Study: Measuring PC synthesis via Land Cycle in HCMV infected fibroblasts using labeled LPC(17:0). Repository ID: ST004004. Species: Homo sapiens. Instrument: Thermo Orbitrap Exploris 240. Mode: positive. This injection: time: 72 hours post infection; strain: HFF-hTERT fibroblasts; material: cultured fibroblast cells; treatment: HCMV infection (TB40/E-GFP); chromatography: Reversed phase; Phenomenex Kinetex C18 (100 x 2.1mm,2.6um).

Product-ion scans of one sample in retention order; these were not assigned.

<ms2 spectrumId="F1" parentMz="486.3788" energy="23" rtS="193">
<mz>71.9862 79.9101 82.1107 131.0229 148.1223 212.2482 248.8353 249.2127 366.2388 439.9165</mz>
<intensity>9999 7499 7646 7055 7558 7221 7050 7778 7070 8178</intensity>
</ms2>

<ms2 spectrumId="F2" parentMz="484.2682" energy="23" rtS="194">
<mz>55.9402 67.0855 202.8087 234.2161 324.7524 389.9284 484.2745</mz>
<intensity>4787 5292 4907 6874 4882 5434 9999</intensity>
</ms2>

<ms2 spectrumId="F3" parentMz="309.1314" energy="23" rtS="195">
<mz>141.0116 158.0785 232.9923 247.1382 292.2267 309.1305</mz>
<intensity>614 673 619 534 2788 9999</intensity>
</ms2>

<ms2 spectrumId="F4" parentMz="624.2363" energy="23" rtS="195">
<mz>80.9477 83.9983 99.0410 202.0889 218.0621 287.0696 299.8883 344.9739</mz>
<intensity>5190 6874 5585 9999 5380 5947 4990 5068</intensity>
</ms2>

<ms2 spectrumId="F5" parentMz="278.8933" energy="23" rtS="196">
<mz>78.8778 80.9477 81.0698 95.0855 115.9948 137.8814 230.7726 261.2220 274.2687</mz>
<intensity>5561 9668 5115 9668 5698 5990 5450 9999 6343</intensity>
</ms2>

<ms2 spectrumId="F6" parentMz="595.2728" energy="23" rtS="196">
<mz>78.8921 97.9200 99.0470 124.8862 595.2717</mz>
<intensity>539 528 578 575 9999</intensity>
</ms2>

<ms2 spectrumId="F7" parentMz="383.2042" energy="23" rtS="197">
<mz>327.1414 383.2036</mz>
<intensity>139 9999</intensity>
</ms2>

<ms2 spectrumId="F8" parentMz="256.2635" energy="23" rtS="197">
<mz>256.2634</mz>
<intensity>9999</intensity>
</ms2>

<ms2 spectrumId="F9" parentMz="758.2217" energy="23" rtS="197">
<mz>80.9479 149.0452 167.0553 221.0850 225.0430 239.0953 258.0951 281.0511 295.1032 299.0617 341.0184 355.0700 359.0281 404.1371 415.0365 423.8526 429.0889 483.4576 503.1067 758.2220</mz>
<intensity>567 1299 682 1250 1133 1545 466 3015 1033 9999 1584 4065 3371 421 4389 406 5712 488 5273 851</intensity>
</ms2>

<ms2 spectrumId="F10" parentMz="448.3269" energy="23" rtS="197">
<mz>54.0000 65.0137 78.0729 80.9478 103.8524 163.9691 199.8364 224.1940 340.7701 398.9128</mz>
<intensity>8979 7880 9687 9208 9950 9140 9569 9916 8193 9999</intensity>
</ms2>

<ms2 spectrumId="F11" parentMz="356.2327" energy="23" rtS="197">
<mz>67.9775 73.0467 78.8739 133.9598 304.9738 320.2556 356.2333</mz>
<intensity>1224 1558 1050 1006 1238 9999 2824</intensity>
</ms2>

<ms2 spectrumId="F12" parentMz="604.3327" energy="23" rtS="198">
<mz>267.1809 423.9462 484.1724 566.8207</mz>
<intensity>9535 9999 9477 9477</intensity>
</ms2>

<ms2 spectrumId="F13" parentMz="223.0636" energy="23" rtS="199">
<mz>65.0919 111.1058 117.9007 223.0637</mz>
<intensity>894 835 861 9999</intensity>
</ms2>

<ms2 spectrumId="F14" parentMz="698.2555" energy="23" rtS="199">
<mz>80.9480 82.9449 166.1782 212.2363 239.0955 295.1018 369.1228 424.9450 453.8843</mz>
<intensity>6025 3584 3181 3994 6908 6967 9999 3925 3469</intensity>
</ms2>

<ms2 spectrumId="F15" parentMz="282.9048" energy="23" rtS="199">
<mz>63.0457 98.9997 217.8286 264.2692</mz>
<intensity>6086 6208 5837 9999</intensity>
</ms2>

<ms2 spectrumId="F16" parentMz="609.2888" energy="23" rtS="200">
<mz>65.9353 269.8263 355.0693 371.1017 521.1957 577.2629 609.2880</mz>
<intensity>345 355 2116 364 315 537 9999</intensity>
</ms2>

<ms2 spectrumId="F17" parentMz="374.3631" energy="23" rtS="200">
<mz>68.9697 135.8248 138.8770 255.2317 291.0013 374.3634</mz>
<intensity>345 377 398 412 558 9999</intensity>
</ms2>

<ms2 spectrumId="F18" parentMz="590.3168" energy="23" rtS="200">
<mz>94.1037 342.1826 427.2641 454.8543</mz>
<intensity>8803 8798 9726 9999</intensity>
</ms2>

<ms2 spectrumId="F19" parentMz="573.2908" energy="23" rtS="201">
<mz>203.1918 297.1626 449.3864 497.2456</mz>
<intensity>9463 9999 8617 9452</intensity>
</ms2>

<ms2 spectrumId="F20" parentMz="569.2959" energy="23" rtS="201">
<mz>167.9434 304.2217 309.0218 316.3264 329.7270 439.7462 470.9883</mz>
<intensity>8129 7387 9999 7431 7001 6816 7358</intensity>
</ms2>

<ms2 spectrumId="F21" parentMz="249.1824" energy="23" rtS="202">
<mz>50.0472 93.0507 96.8553 123.9586 189.1277 189.9782 221.0447 249.1828</mz>
<intensity>142 172 150 169 165 164 156 9999</intensity>
</ms2>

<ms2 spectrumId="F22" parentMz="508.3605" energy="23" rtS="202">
<mz>167.1615 184.0731 188.0506 191.0523 322.1526 324.1344 357.3491 408.1058 508.3602</mz>
<intensity>467 496 545 487 457 503 483 515 9999</intensity>
</ms2>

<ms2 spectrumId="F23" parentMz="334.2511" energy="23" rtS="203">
<mz>50.0730 51.1431 59.4817 61.5217 68.5262 95.4198 117.6894 175.7535 224.7488 228.6704</mz>
<intensity>9497 9933 8995 8361 8433 9654 8869 9509 9999 9437</intensity>
</ms2>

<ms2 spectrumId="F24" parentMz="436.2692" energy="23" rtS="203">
<mz>53.8934 54.9599 75.0942 99.0713 104.0814 112.0137 114.8571 305.8978 326.8851 375.8016</mz>
<intensity>9257 9145 9999 8525 8651 8637 8588 8324 8417 9481</intensity>
</ms2>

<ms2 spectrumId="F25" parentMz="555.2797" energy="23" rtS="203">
<mz>106.9189 110.9774 141.1131 207.8157 371.4266</mz>
<intensity>8378 9198 9662 9999 9154</intensity>
</ms2>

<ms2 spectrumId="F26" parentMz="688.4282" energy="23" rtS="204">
<mz>80.9478 102.1276 191.1910 260.2044 265.1994 287.8358 357.0688 361.0243 431.0865 433.0843</mz>
<intensity>1750 9999 1654 1180 1339 1227 1881 1645 3247 2510</intensity>
</ms2>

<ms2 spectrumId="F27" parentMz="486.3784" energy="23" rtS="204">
<mz>52.9523 69.9732 112.9807 156.1032 167.1935 181.8908 214.2160</mz>
<intensity>9408 9135 9301 8549 9999 8344 9857</intensity>
</ms2>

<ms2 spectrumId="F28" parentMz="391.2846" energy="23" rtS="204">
<mz>50.1967 52.2896 76.7111 77.7507 84.2218 174.2410 210.3002 250.2839</mz>
<intensity>7778 6789 6674 7163 7119 7398 8242 9999</intensity>
</ms2>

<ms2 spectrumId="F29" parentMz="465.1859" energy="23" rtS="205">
<mz>63.0915 63.9515 67.0035 73.9583 124.9931 162.8259 220.1510 283.9552 365.1332 421.1973 439.2065 465.1859</mz>
<intensity>932 995 1201 1145 983 1067 1138 1246 1782 2411 9999 5141</intensity>
</ms2>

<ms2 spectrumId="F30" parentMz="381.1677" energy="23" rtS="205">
<mz>55.6114 67.6195 79.8222 121.2346 147.7799 259.0846 381.1670</mz>
<intensity>832 957 870 829 897 836 9999</intensity>
</ms2>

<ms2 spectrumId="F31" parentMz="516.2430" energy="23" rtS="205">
<mz>200.1185 204.9769 272.8235 381.0742 457.2310 481.2312 516.2422</mz>
<intensity>483 537 474 461 787 485 9999</intensity>
</ms2>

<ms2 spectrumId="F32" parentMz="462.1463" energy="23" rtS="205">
<mz>102.0768 102.1280 118.0750 281.8340 304.0590</mz>
<intensity>6742 9999 7353 6367 8017</intensity>
</ms2>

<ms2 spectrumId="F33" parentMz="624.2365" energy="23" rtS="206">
<mz>82.8927 148.9779 181.0347 189.2232 295.1039 405.3639 440.1302 443.0879</mz>
<intensity>6991 6806 7533 6786 9999 9340 7641 7489</intensity>
</ms2>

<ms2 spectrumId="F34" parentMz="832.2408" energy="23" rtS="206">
<mz>90.9497 137.0116 151.1890 202.0887 221.0837 239.0946 281.0510 299.0631 305.1791 355.0699 375.7669 415.0382 508.5993 704.1604 733.7852 772.4938 803.9044</mz>
<intensity>878 996 1001 1806 966 1780 1405 2895 1014 9999 917 2512 890 950 1228 942 969</intensity>
</ms2>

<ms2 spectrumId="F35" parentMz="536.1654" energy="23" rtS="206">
<mz>60.9030 149.0447 281.0514 299.0622 301.7535 415.0374 437.6897 440.3056 486.0167 503.1088 528.8220</mz>
<intensity>2313 3149 5595 9999 3169 7763 2469 2323 2300 4301 2331</intensity>
</ms2>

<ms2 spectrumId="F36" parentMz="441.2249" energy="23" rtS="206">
<mz>141.8197 219.8896 333.0809 354.6770 441.2247</mz>
<intensity>513 545 467 508 9999</intensity>
</ms2>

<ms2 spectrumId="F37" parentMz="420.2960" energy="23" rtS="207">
<mz>57.8929 59.0255 69.0002 74.0201 158.9855 167.9438 364.9415 379.2762</mz>
<intensity>8612 9472 9384 9999 9438 9335 9770 9306</intensity>
</ms2>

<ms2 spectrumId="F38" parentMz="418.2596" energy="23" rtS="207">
<mz>56.9251 100.9695 164.0424 370.3044</mz>
<intensity>9999 8665 8042 8266</intensity>
</ms2>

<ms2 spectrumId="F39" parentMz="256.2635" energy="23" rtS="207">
<mz>256.0689 256.2634</mz>
<intensity>117 9999</intensity>
</ms2>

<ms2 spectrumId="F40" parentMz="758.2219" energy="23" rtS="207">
<mz>80.9480 149.0452 167.0564 221.0848 225.0434 239.0950 281.0510 295.1044 299.0616 341.0191 355.0695 359.0279 415.0367 429.0890 460.5484 503.1074 629.9208 758.2219</mz>
<intensity>665 946 507 1846 583 2871 4069 861 9999 1339 4619 3891 4250 6288 461 5366 507 644</intensity>
</ms2>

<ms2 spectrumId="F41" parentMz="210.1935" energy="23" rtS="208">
<mz>209.9664 210.1104 210.1216 210.1579 210.1938</mz>
<intensity>260 560 568 289 9999</intensity>
</ms2>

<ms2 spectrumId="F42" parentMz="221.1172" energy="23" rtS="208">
<mz>58.9150 90.9766 221.1172</mz>
<intensity>427 1446 9999</intensity>
</ms2>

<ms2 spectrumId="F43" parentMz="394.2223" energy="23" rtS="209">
<mz>50.1946 50.7092 53.8036 58.2991 66.6262 69.1466 86.7255 199.3745 215.2976 240.3819 297.4099 319.5625</mz>
<intensity>8852 9647 8227 8500 8466 9999 8349 8090 8861 9096 8290 7778</intensity>
</ms2>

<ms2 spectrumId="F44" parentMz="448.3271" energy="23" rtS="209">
<mz>60.0098 97.9420 100.8731 166.9369 285.8738 330.0770 418.6640</mz>
<intensity>8749 9081 9384 9672 9999 9267 9677</intensity>
</ms2>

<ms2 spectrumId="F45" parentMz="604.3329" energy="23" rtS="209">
<mz>71.9698 76.9147 86.0190 146.8245 216.2432 232.9612 339.8615</mz>
<intensity>8803 8349 9159 8925 9945 9521 9999</intensity>
</ms2>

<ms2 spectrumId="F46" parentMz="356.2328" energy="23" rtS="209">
<mz>73.0467 86.9806 91.0574 105.0511 105.0562 122.8306 285.0087 286.0099 320.2560 356.2337</mz>
<intensity>1319 615 1187 661 600 690 770 2424 9999 1606</intensity>
</ms2>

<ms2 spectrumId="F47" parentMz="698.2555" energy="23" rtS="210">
<mz>80.9479 92.9034 95.0770 102.8489 142.1714 168.9451 221.0849 239.0947 259.7859 270.9793 295.1026 363.7773 369.1220 626.6552 687.0150</mz>
<intensity>9125 4565 4599 4004 4128 4570 6074 6347 5097 5200 9999 4655 9687 5053 4682</intensity>
</ms2>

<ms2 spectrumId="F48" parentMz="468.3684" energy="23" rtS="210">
<mz>55.9025 104.1069 145.0919 160.2008 184.0732 228.7491 245.2264 263.2361 280.2627 298.2744 367.1611 468.3701</mz>
<intensity>1121 1949 987 1022 9999 986 2179 4995 5219 2286 936 4770</intensity>
</ms2>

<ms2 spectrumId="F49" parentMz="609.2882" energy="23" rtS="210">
<mz>66.0813 82.9415 257.9909 293.1409 299.0620 355.0699 577.2615 609.2885</mz>
<intensity>329 268 291 299 393 2695 677 9999</intensity>
</ms2>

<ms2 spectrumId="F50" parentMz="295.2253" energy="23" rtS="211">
<mz>63.9294 67.0252 118.0667 127.0828 134.0959 166.9685 217.1015 276.2794 277.2168 295.2246</mz>
<intensity>1777 1422 1416 1527 1582 1672 4555 1777 2141 9999</intensity>
</ms2>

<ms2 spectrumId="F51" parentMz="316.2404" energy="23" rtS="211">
<mz>70.0704 75.9556 96.0045 170.0543 188.1153 208.1551 263.2363 280.2631 302.9543</mz>
<intensity>4826 3741 4251 4131 4204 3628 9999 5978 3775</intensity>
</ms2>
